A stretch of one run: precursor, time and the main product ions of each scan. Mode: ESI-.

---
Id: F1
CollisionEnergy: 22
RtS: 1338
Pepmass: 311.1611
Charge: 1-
peak_list:
  - {mass: 113.0323, intensity: 3}
  - {mass: 114.9806, intensity: 3}
  - {mass: 119.0452, intensity: 4}
  - {mass: 145.0063, intensity: 2}
  - {mass: 149.0807, intensity: 3}
  - {mass: 160.8381, intensity: 3}
  - {mass: 183.0045, intensity: 36}
  - {mass: 184.0110, intensity: 14}
  - {mass: 185.0084, intensity: 5}
  - {mass: 186.0103, intensity: 2}
  - {mass: 197.0198, intensity: 4}
  - {mass: 222.9538, intensity: 3}
  - {mass: 225.0531, intensity: 3}
  - {mass: 311.1608, intensity: 100}

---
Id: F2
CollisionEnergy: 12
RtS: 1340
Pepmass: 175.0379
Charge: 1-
peak_list:
  - {mass: 103.0041, intensity: 4}
  - {mass: 103.0141, intensity: 3}
  - {mass: 104.0238, intensity: 4}
  - {mass: 105.0204, intensity: 4}
  - {mass: 119.0116, intensity: 39}
  - {mass: 120.0192, intensity: 11}
  - {mass: 128.9923, intensity: 6}
  - {mass: 129.0318, intensity: 5}
  - {mass: 132.9684, intensity: 4}
  - {mass: 132.9925, intensity: 6}
  - {mass: 133.0261, intensity: 5}
  - {mass: 136.9942, intensity: 4}
  - {mass: 145.0147, intensity: 4}
  - {mass: 175.0385, intensity: 100}

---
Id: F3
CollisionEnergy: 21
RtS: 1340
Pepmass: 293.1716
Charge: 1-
peak_list:
  - {mass: 116.9841, intensity: 6}
  - {mass: 119.0147, intensity: 5}
  - {mass: 123.0039, intensity: 5}
  - {mass: 161.9890, intensity: 7}
  - {mass: 166.9520, intensity: 5}
  - {mass: 182.9765, intensity: 7}
  - {mass: 183.0057, intensity: 23}
  - {mass: 184.0135, intensity: 5}
  - {mass: 220.1424, intensity: 7}
  - {mass: 221.1053, intensity: 8}
  - {mass: 221.1452, intensity: 11}
  - {mass: 240.0910, intensity: 5}
  - {mass: 275.8760, intensity: 5}
  - {mass: 293.1721, intensity: 100}

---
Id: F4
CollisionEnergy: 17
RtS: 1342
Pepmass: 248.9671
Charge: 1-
peak_list:
  - {mass: 175.0028, intensity: 2}
  - {mass: 182.9826, intensity: 2}
  - {mass: 248.9654, intensity: 100}

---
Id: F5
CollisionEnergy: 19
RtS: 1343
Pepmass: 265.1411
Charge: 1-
peak_list:
  - {mass: 101.0584, intensity: 2}
  - {mass: 112.9821, intensity: 6}
  - {mass: 143.8588, intensity: 2}
  - {mass: 178.9912, intensity: 2}
  - {mass: 194.9663, intensity: 1}
  - {mass: 202.0308, intensity: 1}
  - {mass: 206.9898, intensity: 1}
  - {mass: 217.0173, intensity: 2}
  - {mass: 226.9933, intensity: 2}
  - {mass: 240.0018, intensity: 4}
  - {mass: 244.9786, intensity: 2}
  - {mass: 247.0107, intensity: 3}
  - {mass: 248.9677, intensity: 5}
  - {mass: 265.1413, intensity: 100}

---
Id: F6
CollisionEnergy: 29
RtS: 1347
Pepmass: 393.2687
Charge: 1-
peak_list:
  - {mass: 108.8957, intensity: 21}
  - {mass: 146.0175, intensity: 21}
  - {mass: 154.9881, intensity: 22}
  - {mass: 201.1354, intensity: 22}
  - {mass: 203.0313, intensity: 21}
  - {mass: 210.9863, intensity: 23}
  - {mass: 220.9902, intensity: 26}
  - {mass: 237.0596, intensity: 31}
  - {mass: 311.1472, intensity: 26}
  - {mass: 335.0178, intensity: 21}
  - {mass: 339.1901, intensity: 100}
  - {mass: 351.1173, intensity: 21}
  - {mass: 354.9608, intensity: 22}
  - {mass: 356.9710, intensity: 26}

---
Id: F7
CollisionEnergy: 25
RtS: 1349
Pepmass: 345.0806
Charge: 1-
peak_list:
  - {mass: 119.0126, intensity: 75}
  - {mass: 120.0121, intensity: 31}
  - {mass: 143.0771, intensity: 31}
  - {mass: 168.9822, intensity: 22}
  - {mass: 196.0129, intensity: 27}
  - {mass: 202.9866, intensity: 18}
  - {mass: 224.9889, intensity: 21}
  - {mass: 245.0667, intensity: 31}
  - {mass: 245.0888, intensity: 34}
  - {mass: 248.9670, intensity: 100}
  - {mass: 250.9885, intensity: 26}
  - {mass: 281.9876, intensity: 19}
  - {mass: 316.9513, intensity: 18}
  - {mass: 327.9710, intensity: 31}

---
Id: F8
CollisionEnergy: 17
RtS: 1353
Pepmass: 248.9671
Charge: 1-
peak_list:
  - {mass: 109.0886, intensity: 1}
  - {mass: 173.0414, intensity: 1}
  - {mass: 207.1358, intensity: 1}
  - {mass: 223.0342, intensity: 1}
  - {mass: 248.9668, intensity: 100}

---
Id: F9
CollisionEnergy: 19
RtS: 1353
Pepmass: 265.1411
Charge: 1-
peak_list:
  - {mass: 109.9516, intensity: 2}
  - {mass: 109.9988, intensity: 4}
  - {mass: 116.9917, intensity: 9}
  - {mass: 119.0136, intensity: 3}
  - {mass: 132.9816, intensity: 2}
  - {mass: 151.0238, intensity: 3}
  - {mass: 162.9913, intensity: 3}
  - {mass: 178.9773, intensity: 2}
  - {mass: 187.0410, intensity: 2}
  - {mass: 210.0855, intensity: 2}
  - {mass: 214.0333, intensity: 2}
  - {mass: 247.0272, intensity: 2}
  - {mass: 248.9907, intensity: 4}
  - {mass: 265.1421, intensity: 100}

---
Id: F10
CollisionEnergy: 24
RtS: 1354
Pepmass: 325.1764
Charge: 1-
peak_list:
  - {mass: 130.9772, intensity: 3}
  - {mass: 133.9646, intensity: 3}
  - {mass: 153.0273, intensity: 3}
  - {mass: 169.9995, intensity: 3}
  - {mass: 183.0064, intensity: 67}
  - {mass: 184.0156, intensity: 11}
  - {mass: 185.0175, intensity: 6}
  - {mass: 198.0314, intensity: 3}
  - {mass: 212.0398, intensity: 2}
  - {mass: 238.0455, intensity: 12}
  - {mass: 252.9885, intensity: 3}
  - {mass: 265.1441, intensity: 3}
  - {mass: 279.9680, intensity: 2}
  - {mass: 325.1760, intensity: 100}

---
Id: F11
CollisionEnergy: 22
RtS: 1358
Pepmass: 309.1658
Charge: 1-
peak_list:
  - {mass: 100.9290, intensity: 3}
  - {mass: 114.9954, intensity: 3}
  - {mass: 119.0446, intensity: 3}
  - {mass: 122.9694, intensity: 8}
  - {mass: 157.0019, intensity: 4}
  - {mass: 164.9844, intensity: 3}
  - {mass: 169.9981, intensity: 5}
  - {mass: 183.0072, intensity: 100}
  - {mass: 184.0119, intensity: 30}
  - {mass: 198.0313, intensity: 4}
  - {mass: 213.0477, intensity: 4}
  - {mass: 270.9926, intensity: 3}
  - {mass: 291.9684, intensity: 4}
  - {mass: 309.1633, intensity: 44}

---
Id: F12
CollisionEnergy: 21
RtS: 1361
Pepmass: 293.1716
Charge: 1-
peak_list:
  - {mass: 147.9949, intensity: 5}
  - {mass: 168.1254, intensity: 8}
  - {mass: 183.0074, intensity: 13}
  - {mass: 205.1008, intensity: 9}
  - {mass: 208.9854, intensity: 7}
  - {mass: 221.1465, intensity: 11}
  - {mass: 228.9837, intensity: 6}
  - {mass: 229.0825, intensity: 5}
  - {mass: 234.9825, intensity: 6}
  - {mass: 236.1002, intensity: 7}
  - {mass: 248.9937, intensity: 9}
  - {mass: 252.9840, intensity: 7}
  - {mass: 274.9826, intensity: 8}
  - {mass: 293.1705, intensity: 100}

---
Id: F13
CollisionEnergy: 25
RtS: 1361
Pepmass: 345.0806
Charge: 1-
peak_list:
  - {mass: 115.0475, intensity: 13}
  - {mass: 118.0174, intensity: 9}
  - {mass: 119.0126, intensity: 62}
  - {mass: 120.0178, intensity: 10}
  - {mass: 149.0000, intensity: 9}
  - {mass: 149.0894, intensity: 12}
  - {mass: 152.0072, intensity: 10}
  - {mass: 174.0138, intensity: 10}
  - {mass: 239.9812, intensity: 11}
  - {mass: 245.0875, intensity: 12}
  - {mass: 248.9674, intensity: 100}
  - {mass: 304.9925, intensity: 17}
  - {mass: 309.1275, intensity: 8}
  - {mass: 327.1992, intensity: 9}

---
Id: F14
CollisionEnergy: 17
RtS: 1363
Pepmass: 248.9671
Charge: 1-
peak_list:
  - {mass: 125.0910, intensity: 1}
  - {mass: 157.0107, intensity: 1}
  - {mass: 180.9672, intensity: 1}
  - {mass: 189.0081, intensity: 1}
  - {mass: 248.9671, intensity: 100}

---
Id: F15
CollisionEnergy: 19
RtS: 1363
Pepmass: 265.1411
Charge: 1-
peak_list:
  - {mass: 104.9919, intensity: 4}
  - {mass: 105.0286, intensity: 6}
  - {mass: 111.0015, intensity: 6}
  - {mass: 118.0850, intensity: 6}
  - {mass: 119.0159, intensity: 3}
  - {mass: 129.0951, intensity: 6}
  - {mass: 142.0530, intensity: 5}
  - {mass: 152.9795, intensity: 3}
  - {mass: 165.0477, intensity: 3}
  - {mass: 195.9791, intensity: 3}
  - {mass: 202.0236, intensity: 4}
  - {mass: 202.0452, intensity: 3}
  - {mass: 244.9677, intensity: 3}
  - {mass: 265.1407, intensity: 100}

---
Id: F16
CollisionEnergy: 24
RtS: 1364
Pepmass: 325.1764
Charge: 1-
peak_list:
  - {mass: 119.0475, intensity: 4}
  - {mass: 169.9995, intensity: 3}
  - {mass: 183.0059, intensity: 52}
  - {mass: 184.0145, intensity: 17}
  - {mass: 185.0034, intensity: 5}
  - {mass: 186.0126, intensity: 2}
  - {mass: 197.0235, intensity: 3}
  - {mass: 199.0324, intensity: 2}
  - {mass: 204.9511, intensity: 2}
  - {mass: 238.0466, intensity: 13}
  - {mass: 239.0510, intensity: 3}
  - {mass: 251.1438, intensity: 3}
  - {mass: 275.9797, intensity: 3}
  - {mass: 325.1758, intensity: 100}

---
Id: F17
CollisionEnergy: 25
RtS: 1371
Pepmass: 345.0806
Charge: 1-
peak_list:
  - {mass: 119.0121, intensity: 66}
  - {mass: 120.0073, intensity: 26}
  - {mass: 154.9853, intensity: 9}
  - {mass: 186.9744, intensity: 15}
  - {mass: 209.9861, intensity: 10}
  - {mass: 245.0843, intensity: 20}
  - {mass: 246.2829, intensity: 13}
  - {mass: 248.9676, intensity: 100}
  - {mass: 249.0046, intensity: 13}
  - {mass: 250.9825, intensity: 11}
  - {mass: 276.0841, intensity: 14}
  - {mass: 281.1224, intensity: 12}
  - {mass: 284.9923, intensity: 10}
  - {mass: 309.1950, intensity: 12}

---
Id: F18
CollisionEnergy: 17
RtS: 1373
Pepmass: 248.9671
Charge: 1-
peak_list:
  - {mass: 153.0026, intensity: 1}
  - {mass: 154.9886, intensity: 1}
  - {mass: 157.0108, intensity: 2}
  - {mass: 229.0049, intensity: 1}
  - {mass: 248.9671, intensity: 100}

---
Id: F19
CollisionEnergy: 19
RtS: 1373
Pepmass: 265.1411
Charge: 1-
peak_list:
  - {mass: 118.9885, intensity: 4}
  - {mass: 126.8930, intensity: 3}
  - {mass: 136.1072, intensity: 3}
  - {mass: 145.0147, intensity: 2}
  - {mass: 192.0028, intensity: 3}
  - {mass: 196.9990, intensity: 3}
  - {mass: 205.1154, intensity: 2}
  - {mass: 207.0850, intensity: 2}
  - {mass: 216.9506, intensity: 3}
  - {mass: 216.9762, intensity: 2}
  - {mass: 224.0701, intensity: 4}
  - {mass: 244.9910, intensity: 1}
  - {mass: 246.9773, intensity: 5}
  - {mass: 265.1409, intensity: 100}

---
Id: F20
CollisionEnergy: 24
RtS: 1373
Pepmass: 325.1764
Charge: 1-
peak_list:
  - {mass: 101.0340, intensity: 2}
  - {mass: 108.0470, intensity: 3}
  - {mass: 155.9862, intensity: 5}
  - {mass: 183.0068, intensity: 69}
  - {mass: 184.0118, intensity: 14}
  - {mass: 185.0141, intensity: 4}
  - {mass: 199.0294, intensity: 2}
  - {mass: 238.0465, intensity: 7}
  - {mass: 240.0443, intensity: 3}
  - {mass: 252.9952, intensity: 2}
  - {mass: 261.2128, intensity: 2}
  - {mass: 265.1417, intensity: 3}
  - {mass: 299.2473, intensity: 3}
  - {mass: 325.1750, intensity: 100}

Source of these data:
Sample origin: Homo sapiens
Acquired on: Agilent 6550 QTOF
Study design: Case-control metabolomics of follicular fluid from women undergoing IVF, comparing women with unexplained infertility to controls whose male partners had abnormal semen parameters. Samples were analysed by HILIC and reversed-phase LC-MS/MS in positive and negative modes.
Sample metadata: method: HILIC negative mode; material: follicular fluid; fertility status: Control; sample source: Follicular fluid
Dataset: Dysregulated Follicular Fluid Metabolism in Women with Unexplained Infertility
